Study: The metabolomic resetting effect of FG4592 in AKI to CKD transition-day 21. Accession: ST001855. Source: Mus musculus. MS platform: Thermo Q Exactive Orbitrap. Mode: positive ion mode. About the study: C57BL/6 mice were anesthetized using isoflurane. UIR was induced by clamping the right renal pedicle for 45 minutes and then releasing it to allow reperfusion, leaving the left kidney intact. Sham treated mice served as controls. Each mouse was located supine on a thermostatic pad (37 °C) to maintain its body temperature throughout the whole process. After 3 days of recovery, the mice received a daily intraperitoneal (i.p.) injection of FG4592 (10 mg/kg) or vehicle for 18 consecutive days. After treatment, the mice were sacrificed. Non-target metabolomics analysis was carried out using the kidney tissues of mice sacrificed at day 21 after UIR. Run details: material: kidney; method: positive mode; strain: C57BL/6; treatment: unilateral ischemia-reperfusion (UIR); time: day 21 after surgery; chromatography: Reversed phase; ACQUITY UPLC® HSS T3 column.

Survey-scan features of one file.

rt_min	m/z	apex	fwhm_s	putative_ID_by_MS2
1.64	162.1	1.7e7	6
1.64	135.1	7.3e6	7
1.64	144.1	7.2e6	6	C6H10NO3+
1.64	265.2	6.4e6	8
1.67	117.1	7.8e6	4
1.67	152.1	4.6e6	6	C8H10NO2+
1.69	116.1	3.4e7	6
1.69	100.1	3.0e7	6
1.69	174.1	1.2e7	4
1.69	190.1	1.0e7	4
1.69	280.1	4.4e6	8
1.71	158.1	6.1e7	4
1.71	155.1	3.6e7	4
1.71	138.1	2.4e7	4
1.71	134.0	2.3e7	6
1.71	149.0	2.1e7	10
1.71	279.2	1.9e7	14
1.71	134.1	1.7e7	4
1.71	431.0	5.3e6	6
1.71	145.1	5.3e6	4
1.74	144.1	2.3e7	7
1.74	186.1	1.1e7	6	C8H16N3S+
1.74	175.1	6.5e6	7
1.76	146.1	7.4e7	4
1.76	230.1	4.6e7	4	C9H16N3O2S+
1.76	149.0	1.9e7	9
1.76	371.1	6.1e6	10	C11H19N2O8S2+
1.78	100.1	3.1e7	7
1.78	236.1	1.2e7	5
1.78	194.0	8.1e6	5
1.78	269.0	6.7e6	5
1.78	176.1	4.5e6	6
1.78	157.1	3.8e6	5
1.81	100.1	2.9e7	6
1.81	120.1	8.6e6	7	C5H14NO2+
1.81	130.0	7.0e6	14
1.81	185.1	4.7e6	7
1.83	170.1	7.5e6	6
1.83	229.1	6.2e6	6
1.85	203.1	4.7e7	5	C9H19N2O3+
1.85	100.1	3.3e7	5
1.85	269.0	2.6e7	4	C7H13N2O5S2+
1.85	120.1	8.3e6	4	C5H14NO2+
1.85	144.1	5.9e6	11	C7H14NO2+
1.88	203.1	7.9e7	6	C9H19N2O3+
1.88	149.0	2.3e7	10
1.88	279.2	2.1e7	11
1.90	203.1	8.4e7	6	C9H19N2O3+
1.90	204.1	6.1e6	7	C8H14NO5+
1.90	120.1	4.7e6	7
1.92	100.1	3.3e7	15
1.92	254.1	7.1e6	6
1.95	174.1	8.0e6	6
1.95	277.1	6.9e6	6	.gamma.-Glutamyl-L-glutamic Acid, C10H16N2O7 [M+H]+
1.97	130.1	5.5e6	9
1.97	192.0	4.6e6	7
1.97	194.0	3.9e6	6
2.02	119.1	2.5e7	4
2.02	279.2	2.3e7	9
2.02	162.1	2.1e7	6	Glutamic acid gamma methyl ester, C6H11NO4 [M+H]+
2.02	149.0	2.1e7	10
2.02	161.1	1.3e7	4
2.02	136.1	6.8e6	6
2.05	137.0	6.0e7	5
2.05	176.1	4.0e7	6
2.05	130.1	1.3e7	5
2.05	204.1	1.3e7	5
2.05	358.1	1.0e7	4	C15H20NO9+
2.05	153.0	8.8e6	5
2.05	146.1	6.2e6	6
2.07	150.1	3.0e8	6
2.07	133.0	9.5e7	5	C5H9O2S+
2.07	204.1	5.7e7	5
2.07	176.1	5.0e7	3
2.07	280.1	4.2e7	6	C11H22NO7+
2.07	138.0	4.0e7	3
2.07	202.2	3.9e7	5
2.07	130.0	3.3e7	8
2.07	124.1	2.3e7	5
2.07	206.1	2.3e7	3
2.07	158.1	1.9e7	3
2.07	104.1	1.7e7	5	C4H10NS+
2.07	146.0	1.7e7	5
2.07	169.0	1.3e7	6
2.07	138.0	1.1e7	5
2.07	203.1	9.8e6	6
2.07	184.1	7.9e6	6
2.07	371.1	7.4e6	5
2.07	294.1	6.4e6	3	C11H20NO8+
2.07	146.1	5.6e6	5
2.07	217.2	4.7e6	9	C10H21N2O3+
2.07	186.1	4.7e6	5	C8H12NO4+
2.07	216.1	4.5e6	5	C10H18NO4+
2.07	124.0	4.1e6	6
2.07	172.1	3.8e6	5
2.08	137.0	7.4e8	5
2.08	205.1	2.1e8	6	C8H17N2O2S+
2.08	153.0	1.4e8	7
2.08	130.0	4.2e7	4
2.08	113.0	3.6e7	5
2.08	165.1	2.4e7	5
2.08	158.1	1.5e7	5
2.08	146.0	1.5e7	7
2.08	312.1	1.4e7	5
2.08	104.1	1.3e7	5
2.08	344.1	9.3e6	5
2.08	196.1	8.7e6	5
2.08	198.1	8.0e6	5
2.08	183.1	7.6e6	5
2.08	154.0	7.5e6	5
2.08	248.1	5.9e6	5
2.08	286.1	5.7e6	5
2.08	213.1	3.8e6	5
2.10	137.0	2.1e8	4
2.10	205.1	6.8e7	4	C8H17N2O2S+
2.10	133.0	2.4e7	4	C5H9O2S+
2.10	318.1	1.7e7	4
2.10	176.1	8.9e6	6
2.10	166.1	6.7e6	5
2.10	248.1	4.1e6	4	CAR 4:0;O, C11H21NO5 [M+H]+
2.12	183.1	2.5e7	4
2.12	123.0	2.1e7	5
2.12	153.0	1.4e7	4
2.12	147.0	1.1e7	5
2.15	182.1	1.3e8	4
2.15	123.1	4.9e7	11
2.15	268.1	3.9e7	6
2.15	279.2	2.0e7	4
2.15	149.0	1.9e7	6
2.15	119.0	4.9e6	4
2.15	136.1	4.0e6	9
2.17	182.1	4.2e7	4
2.17	100.1	3.1e7	6
2.17	130.1	7.5e6	19
2.17	136.1	3.7e6	10
2.19	149.0	2.0e7	6
2.24	100.1	3.4e7	10
2.27	149.0	2.1e7	10
2.27	268.1	1.4e7	6
2.27	118.1	8.8e6	37
2.32	205.1	4.2e6	18
2.34	100.1	3.2e7	6
2.42	100.1	3.4e7	9
2.42	149.0	2.2e7	9
2.44	130.1	5.5e6	6
2.46	279.2	2.3e7	7
2.46	137.0	6.5e6	6
2.46	294.2	3.7e6	12
2.49	100.1	3.1e7	6
2.49	149.0	2.1e7	4
2.49	150.1	1.3e7	4	Methionine, C5H11NO2S [M+H]+
2.49	86.1	7.7e6	4
2.49	133.0	4.3e6	6
2.51	132.1	7.1e7	6
2.51	150.1	9.3e6	7	Methionine, C5H11NO2S [M+H]+
2.56	132.1	1.2e8	4
2.56	149.0	2.3e7	6
2.56	123.1	1.3e7	16
2.56	169.0	5.0e6	6
2.59	132.1	1.1e8	6
2.59	279.2	2.3e7	16
2.59	86.1	1.9e7	10
2.59	123.1	1.3e7	7
2.59	137.0	1.0e7	6
2.61	132.1	1.1e8	4
2.63	279.2	2.2e7	7
2.63	137.0	1.7e7	4	C5H5N4O+
2.63	133.1	6.7e6	7
2.66	100.1	3.3e7	13
2.66	149.0	2.3e7	7
2.68	132.1	6.2e7	6
2.68	137.0	3.3e7	4	C5H5N4O+
2.71	137.0	4.9e7	6	C5H5N4O+
2.73	137.0	7.9e7	6	C5H5N4O+
2.73	100.1	3.2e7	4
2.75	149.0	2.1e7	7
2.75	130.0	1.0e7	13
2.75	138.0	5.4e6	8
2.78	137.0	6.0e7	6
2.80	130.0	8.1e6	6
2.83	137.0	3.2e7	9
2.85	100.1	3.4e7	15
2.85	149.0	2.2e7	7
2.88	149.0	2.3e7	9
2.88	324.2	4.1e6	53	C18H30NO4+
2.91	130.0	2.6e7	6
2.93	130.1	3.3e7	7
2.96	137.0	1.2e7	13
2.98	132.1	6.5e7	6
3.00	100.1	3.2e7	12
3.03	132.1	1.3e8	6
3.05	149.0	2.6e7	16
3.05	86.1	2.2e7	4	C5H12N+
3.08	132.1	2.2e8	6
3.08	294.2	7.2e6	14
3.08	153.0	6.4e6	6
3.10	132.1	2.0e8	7
3.10	133.1	1.4e7	11
3.12	137.0	6.7e6	6
3.15	279.2	2.5e7	9
